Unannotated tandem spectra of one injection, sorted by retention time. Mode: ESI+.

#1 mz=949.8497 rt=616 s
311.2365 6
339.2880 4
341.3045 4
601.5182 4
602.5204 8
603.5335 59
604.5367 100
625.5189 4
626.5215 8
627.5338 13
628.5361 26
647.5019 9
648.5042 21
649.5151 12
650.5195 24
651.5339 7
652.5352 15
932.7764 37

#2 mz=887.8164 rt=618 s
264.2662 11
564.5137 8
566.5300 9
587.5023 25
588.5089 47
589.5215 29
590.5223 61
591.5347 22
592.5378 40
599.5049 18
600.5048 48
601.5221 10
602.5250 26
604.5438 8
613.6138 10
614.5211 16
869.8489 100
870.7620 43

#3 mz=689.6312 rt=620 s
147.1162 2
161.1318 3
368.3414 2
369.3521 73
370.3554 100
672.5807 3

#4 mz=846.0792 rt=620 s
546.5522 16
758.5616 100

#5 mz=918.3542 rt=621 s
611.9064 3
612.8846 31
613.8898 100
614.8981 31
615.8961 2
915.4128 2
918.3486 83

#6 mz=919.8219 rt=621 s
88.1129 2
612.8856 3
613.8904 50
614.8943 100
615.8963 15

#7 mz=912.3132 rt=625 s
287.2372 6
565.5190 4
591.5331 59
599.5043 3
607.8542 14
608.8556 18
609.8645 19
610.8695 12
611.8829 9
612.8818 8
613.5182 13
614.6262 4
615.5355 3
625.5187 11
627.5353 4
894.8625 21
895.7680 16
912.3091 100

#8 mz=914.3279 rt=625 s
264.2690 3
591.5304 7
592.5372 15
601.5152 2
608.8606 3
609.8629 19
610.8718 24
611.8800 19
612.8835 11
613.8900 5
614.5220 4
615.5403 4
615.6275 3
617.5529 3
626.5178 3
895.8652 17
896.7787 6
914.3279 100

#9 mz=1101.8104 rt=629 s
223.0620 11
240.1306 12
341.0314 10
355.0706 25
369.3616 7
371.0969 7
429.0807 31
430.0885 15
431.0755 15
445.1042 8
577.5099 18
850.7727 11
851.7651 22
855.7471 60
878.8212 22
882.7630 24
1101.7953 35
1101.8199 100

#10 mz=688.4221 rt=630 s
161.1309 7
187.1497 6
189.1642 8
215.1772 4
257.2325 4
369.3562 100
503.3142 25

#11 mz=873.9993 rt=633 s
551.5072 21
573.4835 13
574.4812 13
574.5019 18
575.5024 60
576.5046 100
576.6099 15
577.5190 31
578.5294 16
599.4954 29
599.5202 11
600.5058 69
601.5190 14
602.5156 30
758.5665 13
838.7383 9
856.7507 53
856.8482 30

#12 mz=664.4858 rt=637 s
135.1169 3
147.1104 3
203.1780 2
243.2132 4
257.2267 6
369.3518 100
370.3549 3
552.3210 3
565.5496 4
608.4144 3
629.5262 12
629.5549 8
647.5940 2
664.4786 2
664.4926 2

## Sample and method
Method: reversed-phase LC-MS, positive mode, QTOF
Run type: pooled QC
Title: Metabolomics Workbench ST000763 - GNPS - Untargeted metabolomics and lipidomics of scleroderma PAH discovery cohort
